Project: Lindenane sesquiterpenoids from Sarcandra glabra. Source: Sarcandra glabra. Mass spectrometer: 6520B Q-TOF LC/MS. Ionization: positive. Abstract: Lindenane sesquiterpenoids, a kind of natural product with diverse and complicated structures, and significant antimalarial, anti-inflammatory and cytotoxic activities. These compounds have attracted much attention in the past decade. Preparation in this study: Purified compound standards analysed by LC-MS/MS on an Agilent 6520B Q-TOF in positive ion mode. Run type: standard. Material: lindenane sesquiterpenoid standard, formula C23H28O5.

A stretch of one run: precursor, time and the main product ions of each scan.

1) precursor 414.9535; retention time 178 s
mz_values = [54.9865, 55.9881, 98.9758, 112.9231, 154.9316]
intensity_values = [70, 4, 100, 14, 5]

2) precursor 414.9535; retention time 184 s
mz_values = [54.9862, 98.9758, 99.0365, 103.0510, 112.9210, 154.9307]
intensity_values = [73, 100, 7, 6, 15, 6]

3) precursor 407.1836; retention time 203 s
mz_values = [81.0298, 96.9940, 98.9719, 98.9915, 120.0523, 164.0786, 165.0831, 201.0474, 213.0498, 407.1822]
intensity_values = [14, 6, 10, 5, 5, 6, 6, 6, 5, 100]

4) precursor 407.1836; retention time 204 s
mz_values = [81.0287, 81.0704, 81.0945, 98.9841, 112.9198, 124.9945, 155.0440, 196.1165, 196.1465, 330.8937]
intensity_values = [28, 100, 46, 39, 35, 89, 32, 32, 35, 29]

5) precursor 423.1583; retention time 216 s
mz_values = [81.0657, 84.9090, 97.0680, 105.9978, 214.9453, 242.9409, 256.9719, 264.9398, 392.9781, 423.1620]
intensity_values = [15, 7, 11, 11, 7, 7, 11, 8, 7, 100]

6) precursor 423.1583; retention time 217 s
mz_values = [77.0022, 95.0900, 98.9839, 104.9985, 214.9527, 260.9413, 312.9122, 344.8907, 365.0096, 390.8843]
intensity_values = [34, 42, 31, 100, 56, 34, 55, 24, 33, 28]

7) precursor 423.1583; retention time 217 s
mz_values = [57.0884, 93.0575, 98.9760, 138.9158, 150.0962, 173.1292, 246.0441, 256.9642, 312.9277, 358.9724]
intensity_values = [37, 48, 100, 44, 57, 52, 43, 42, 44, 42]

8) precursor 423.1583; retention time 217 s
mz_values = [54.9852, 59.0479, 98.9778, 110.9463, 112.9223, 154.9381, 168.8763, 190.9002, 214.8792, 312.8209]
intensity_values = [56, 68, 100, 29, 56, 28, 43, 27, 26, 32]
